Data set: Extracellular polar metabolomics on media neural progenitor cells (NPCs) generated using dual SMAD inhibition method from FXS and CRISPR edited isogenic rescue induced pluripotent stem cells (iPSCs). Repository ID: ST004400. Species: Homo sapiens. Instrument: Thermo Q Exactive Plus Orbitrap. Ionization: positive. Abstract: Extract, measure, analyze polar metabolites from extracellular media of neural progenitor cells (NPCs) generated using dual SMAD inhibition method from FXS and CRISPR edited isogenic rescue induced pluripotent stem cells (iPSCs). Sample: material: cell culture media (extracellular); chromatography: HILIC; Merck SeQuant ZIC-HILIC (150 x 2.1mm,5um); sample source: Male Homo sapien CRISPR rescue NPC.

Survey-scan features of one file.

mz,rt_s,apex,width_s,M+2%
74.097,20,2.2e6,12,-
104.071,25,1.1e6,10,-
74.097,28,2.2e6,9,-
104.107,30,7.2e6,7,-
131.118,30,8.8e5,27,-
104.071,32,1.1e6,12,-
113.108,46,1.4e6,16,-
130.159,48,1.3e7,38,-
131.162,49,1.1e6,35,-
104.071,56,1.2e6,9,-
88.076,65,4.5e6,19,-
140.118,68,8.0e5,104,-
113.108,69,1.4e6,17,-
104.071,75,1.2e6,27,-
104.107,78,6.9e6,38,-
127.123,78,4.0e6,53,-
74.097,78,2.3e6,32,-
131.118,80,9.3e5,46,-
115.087,80,8.0e5,56,-
88.076,81,4.5e6,16,-
138.102,82,6.6e5,61,-
104.107,84,6.3e6,19,-
127.123,84,3.9e6,33,-
171.113,84,2.5e6,103,-
144.982,84,7.2e5,53,-
98.072,84,6.3e5,113,-
131.118,85,9.5e5,9,-
104.071,91,1.3e6,14,-
124.087,93,3.9e6,45,-
74.097,93,2.2e6,27,-
113.108,93,1.5e6,39,-
237.196,94,1.0e6,46,-
115.087,94,7.9e5,25,-
73.077,94,7.4e5,101,-
114.066,100,1.5e6,13,-
487.268,114,2.3e6,9,6
449.312,116,5.1e7,10,4
336.228,116,6.2e6,10,2
393.286,116,4.9e6,10,3
471.294,116,4.2e6,12,4
376.259,116,3.2e6,9,-
114.092,116,2.7e6,10,-
494.370,116,2.0e6,10,-
113.060,117,8.3e5,19,-
387.180,118,5.1e6,12,3
432.238,118,1.1e6,12,-
105.070,118,8.0e5,12,-
415.211,118,7.1e5,10,-
404.207,120,1.7e6,10,-
240.180,126,7.8e5,9,-
279.093,127,1.7e7,10,2
200.164,131,1.0e6,9,-
290.269,131,7.4e5,12,-
672.408,133,1.0e6,12,-
694.421,133,8.6e5,13,-
716.434,133,7.4e5,14,-
604.353,133,7.1e5,10,-
738.447,133,6.7e5,12,-
648.380,133,6.5e5,12,-
564.359,133,6.4e5,13,-
628.382,134,1.0e6,13,-
650.395,134,1.0e6,12,-
606.369,134,8.9e5,13,-
520.332,134,8.2e5,12,-
584.356,134,6.7e5,12,-
560.327,134,6.0e5,10,-
476.306,136,8.6e5,14,-
562.343,136,6.1e5,12,-
432.280,137,1.0e6,14,-
388.253,140,1.1e6,50,-
344.227,142,1.1e6,44,-
104.107,144,3.2e6,21,-
192.159,144,1.4e6,9,-
283.175,144,1.3e6,14,-
300.201,144,1.0e6,14,69
88.076,146,4.9e6,26,-
239.149,146,3.2e6,10,-
104.071,147,1.6e6,67,-
118.065,147,1.4e6,4,-
359.120,147,1.2e6,10,-
105.102,149,3.6e6,26,-
96.081,149,1.7e6,4,-
114.083,149,9.1e5,11,-
72.081,149,8.2e5,29,-
114.100,149,8.2e5,18,-
247.166,149,6.4e5,24,-
195.122,150,2.9e6,16,-
114.087,150,2.6e6,8,-
372.222,150,1.2e6,24,-
416.248,150,1.2e6,24,-
114.085,150,1.1e6,13,-
460.274,150,9.6e5,20,-
328.196,150,9.1e5,23,-
114.103,150,7.4e5,17,-
504.301,150,6.8e5,23,-
548.327,150,6.4e5,10,-
124.087,152,3.5e6,23,-
114.087,152,2.5e6,11,-
114.052,152,8.6e5,14,-
365.157,152,7.4e5,58,-
118.086,153,1.3e7,68,-
118.065,153,3.8e6,13,-
159.113,153,3.4e6,13,-
96.081,153,2.6e6,11,-
155.118,153,2.5e6,14,-
219.996,153,1.1e6,13,-
86.097,153,7.1e5,21,-
114.091,154,5.2e8,14,-
115.095,154,3.5e7,14,-
227.175,154,8.6e6,13,-
131.118,154,2.2e6,20,-
217.999,154,1.9e6,13,-
95.061,154,9.4e5,51,-
97.065,154,8.1e5,14,-
114.098,157,1.0e6,14,-
114.079,157,7.0e5,17,-
242.284,159,1.8e7,23,-
206.025,159,1.2e6,97,-
126.055,159,1.2e6,27,-
342.212,159,6.0e5,33,-
124.087,161,3.5e6,36,-
125.071,161,2.6e6,7,-
168.069,164,2.5e6,123,-
151.096,169,1.5e6,17,-
100.076,169,9.5e5,16,-
125.071,171,2.4e6,23,-
74.097,181,2.3e6,26,-
90.092,183,1.6e6,80,-
79.022,189,1.8e6,16,-
355.063,189,1.3e6,20,-
123.055,190,9.1e7,14,-
74.097,190,2.3e6,10,-
126.055,191,1.5e6,26,-
124.052,191,7.1e5,13,-
80.050,191,7.0e5,13,-
202.180,193,1.2e6,21,-
405.322,193,7.8e5,23,-
409.183,193,6.4e5,66,-
104.107,194,4.2e6,53,-
148.097,194,6.4e5,39,-
178.122,197,4.4e7,57,-
167.093,197,1.9e6,17,-
126.055,197,1.5e6,6,-
130.086,199,6.5e5,13,-
122.081,200,1.0e7,165,-
104.071,200,1.6e6,17,-
439.327,201,8.3e6,24,4
144.982,201,4.2e6,27,44
91.055,201,8.7e5,31,-
131.118,204,2.5e6,21,-
95.061,207,8.1e5,40,-
124.087,209,3.4e6,21,-
125.071,209,2.3e6,30,-
104.071,210,1.4e6,6,-
88.076,211,5.1e6,27,-
74.097,211,2.5e6,27,-
130.086,211,1.1e6,20,-
138.102,211,7.5e5,78,-
141.102,211,7.1e5,86,-
104.107,213,4.6e6,10,-
127.123,213,2.9e6,47,-
113.107,213,1.5e6,13,-
127.087,213,6.0e5,69,-
140.118,214,7.7e5,86,-
157.170,214,6.2e5,30,-
104.071,216,1.4e6,6,-
134.060,219,2.8e6,6,-
105.102,220,3.3e6,66,-
121.040,220,1.6e6,14,-
104.071,220,1.6e6,14,-
139.050,220,8.3e5,20,-
104.107,221,4.1e6,6,-
320.294,221,6.2e5,30,-
170.081,223,1.2e8,16,1
152.070,223,2.0e7,16,-
124.076,223,8.0e5,16,-
102.128,224,6.2e5,126,-
90.092,226,8.8e5,6,-
170.075,226,7.2e5,11,-
127.123,227,3.9e6,63,-
113.107,227,1.6e6,9,-
150.055,231,7.5e5,16,-
168.066,231,7.3e5,16,-
131.118,236,1.2e6,13,-
150.112,244,3.2e6,14,-
113.108,244,1.9e6,23,-
144.982,244,1.7e6,27,-
138.102,244,1.0e6,26,-
276.195,244,7.3e5,170,-
73.077,244,6.1e5,86,-
131.118,249,1.1e6,33,-
138.102,250,9.0e5,6,-
222.116,256,4.6e6,19,-
113.108,256,2.2e6,14,-
124.087,257,4.3e6,72,-
126.055,257,1.9e6,65,-
166.097,257,7.2e5,159,-
159.149,260,1.2e6,11,-
189.123,266,1.1e6,36,-
220.118,270,1.8e7,19,1
125.071,270,2.7e6,57,-
242.100,270,1.8e6,24,-
104.071,272,1.5e6,47,-
202.107,272,1.2e6,23,-
144.982,275,1.4e6,10,-
138.102,275,1.2e6,24,-
210.133,276,4.6e6,16,-
72.081,276,1.2e6,86,-
115.087,276,1.0e6,155,-
310.248,276,8.9e5,22,-
113.108,277,2.7e6,14,-
125.071,277,2.6e6,6,-
126.055,277,1.9e6,20,-
95.061,277,9.2e5,57,-
114.066,279,6.7e6,16,-
127.087,280,7.8e5,62,-
88.076,283,5.9e6,56,-
72.081,285,1.3e6,11,-
250.051,287,2.4e6,24,8
138.102,287,1.2e6,17,-
131.049,287,1.1e6,6,-
234.077,289,2.1e6,23,-
277.114,289,1.5e6,37,-
166.086,290,1.2e8,13,-
120.081,290,1.1e8,13,-
103.054,290,8.0e6,13,-
118.065,290,3.8e6,10,8
144.081,290,1.8e6,13,-
190.086,290,1.0e6,13,8
91.055,290,9.1e5,10,-
149.060,292,1.6e6,13,-
107.049,292,8.0e5,13,-
210.050,293,6.3e5,20,-
294.154,295,1.2e6,20,-
118.065,296,2.1e6,7,-
276.144,297,7.9e5,19,-
88.076,299,7.9e6,17,-
104.118,299,1.3e6,29,-
124.087,300,3.9e6,34,-
126.055,300,1.6e6,29,-
138.102,300,1.5e6,9,-
139.098,300,5.9e5,14,-
131.118,302,1.2e6,41,-
111.092,302,1.0e6,73,-
141.102,302,9.4e5,96,-
159.028,303,7.0e5,17,-
137.046,305,4.1e6,17,-
88.076,306,6.3e6,6,-
138.102,306,1.5e6,6,-
104.107,308,4.3e6,39,-
118.086,309,2.2e7,108,-
105.102,309,5.5e6,92,-
74.097,309,5.1e6,86,-
113.108,309,3.0e6,46,-
125.071,309,2.4e6,33,-
112.051,309,2.2e6,17,11
224.128,309,1.4e6,112,-
140.118,309,1.3e6,63,-
144.982,309,1.2e6,39,-
95.061,309,1.1e6,40,-
112.087,309,6.9e5,152,-
86.097,310,5.6e6,6,-
72.081,310,1.7e6,33,-
138.102,310,1.5e6,9,-
194.117,310,9.6e5,146,-
123.040,310,7.9e5,100,-
126.103,310,7.5e5,52,-
104.118,312,1.4e6,10,-
127.087,312,9.8e5,30,-
194.102,313,2.0e6,167,-
104.071,313,1.6e6,46,-
87.092,313,9.7e5,44,-
140.118,315,1.2e6,14,-
126.103,315,7.7e5,10,-
171.113,316,3.6e6,183,-
129.102,316,8.2e5,126,-
114.091,318,1.7e6,14,-
132.102,319,9.2e7,11,1
118.086,319,1.9e7,16,-
212.095,319,1.8e7,47,5
133.105,319,6.1e6,9,-
138.102,319,1.5e6,10,-
88.076,320,4.7e6,9,-
90.092,320,3.4e6,6,-
145.133,320,1.2e6,6,-
156.042,320,1.1e6,70,-
194.084,320,9.8e5,13,-
342.217,320,9.4e5,10,-
327.205,320,6.7e5,11,-
86.097,322,3.6e7,10,-
343.200,322,4.1e6,10,5
360.179,322,2.6e6,11,-
144.102,322,6.7e5,17,-
277.061,326,1.5e7,8,9
125.071,326,1.7e6,6,-
239.136,326,8.1e5,6,-
517.157,326,7.0e5,11,-
99.091,326,6.8e5,6,-
515.160,327,3.5e6,10,-
450.193,327,1.9e6,16,-
239.147,327,1.1e6,7,-
975.382,327,7.6e5,14,-
312.194,327,7.1e5,13,-
726.286,327,6.2e5,8,-
239.066,329,1.9e6,10,-
753.256,330,8.1e5,17,-
79.477,332,1.1e6,6,-
285.167,332,6.0e5,13,-
240.121,333,1.0e6,15,-
239.106,334,1.9e9,23,1
477.204,334,5.7e8,17,-
479.198,334,4.5e7,17,-
86.097,334,1.6e7,10,-
716.305,334,1.1e7,15,-
242.104,334,7.7e6,23,-
717.300,334,5.6e6,17,-
88.076,334,1.6e6,6,-
204.123,334,8.7e5,18,-
106.086,334,8.2e5,14,-
953.400,336,9.8e6,14,-
956.400,336,1.3e6,13,-
221.095,336,1.1e6,17,-
237.091,336,5.9e5,13,-
239.068,337,2.9e6,15,-
239.140,337,2.4e6,23,-
241.101,339,8.5e7,23,-
715.302,339,3.5e7,14,-
239.118,339,1.5e7,21,-
239.116,339,1.1e7,20,-
240.104,339,1.1e7,25,-
239.089,339,5.5e6,20,-
239.086,339,3.5e6,20,-
477.240,339,3.4e6,18,-
477.232,339,2.7e6,14,-
99.091,339,2.4e6,17,-
239.129,339,2.3e6,17,-
79.478,339,1.7e6,11,-
478.207,340,1.1e8,17,-
86.097,340,1.8e7,17,-
370.200,340,5.4e6,17,-
239.126,340,2.5e6,20,-
152.037,340,1.8e6,21,-
953.901,340,1.7e6,13,-
119.300,340,1.3e6,17,-
481.195,340,9.4e5,15,-
242.098,340,8.5e5,23,-
239.082,341,2.6e6,17,-
481.207,341,1.6e6,13,-
131.118,343,2.7e6,31,-
238.990,343,1.6e6,23,-
239.050,343,6.9e5,6,-
239.065,344,9.5e5,11,-
88.076,346,1.8e6,10,-
133.032,347,8.0e6,7,7
388.156,347,2.5e6,14,13
150.058,349,2.0e7,13,5
284.163,349,5.5e6,35,-
104.053,349,2.5e6,13,-
368.257,349,6.1e5,11,-
205.097,350,5.7e6,14,-
443.195,350,2.3e6,13,-
168.068,350,7.6e5,7,-
130.159,351,2.5e7,17,-
188.070,351,9.0e6,14,-
113.108,351,2.2e6,11,-
975.383,351,1.1e6,11,-
607.238,351,6.8e5,18,-
122.081,353,4.2e6,10,-
737.285,353,3.8e6,14,18
125.071,353,1.6e6,11,-
436.123,353,1.4e6,11,13
277.061,354,1.2e7,26,-
198.025,354,6.6e6,13,11
88.076,354,4.4e6,6,-
147.113,354,1.9e6,11,-
138.102,354,1.6e6,11,-
327.206,354,1.1e6,17,-
279.059,354,1.0e6,28,-
297.159,354,7.1e5,18,-
180.999,354,5.9e5,11,-
499.187,356,5.4e6,18,7
343.200,356,5.3e6,17,-
360.179,356,3.8e6,16,-
342.216,356,1.8e6,16,-
104.071,356,1.3e6,10,-
753.254,356,8.3e5,18,36
113.107,357,2.5e6,4,-
140.118,357,9.9e5,10,-
139.050,358,1.7e6,9,-
123.040,358,1.1e6,11,-
261.088,360,8.6e6,26,5
95.061,360,1.0e6,13,-
88.076,361,6.4e6,11,-
113.108,361,3.0e6,9,-
278.065,361,1.1e6,21,-
87.092,361,9.5e5,10,-
112.051,364,7.2e5,16,-
125.071,367,2.2e6,14,-
104.071,370,1.5e6,14,-
115.123,370,9.4e5,53,-
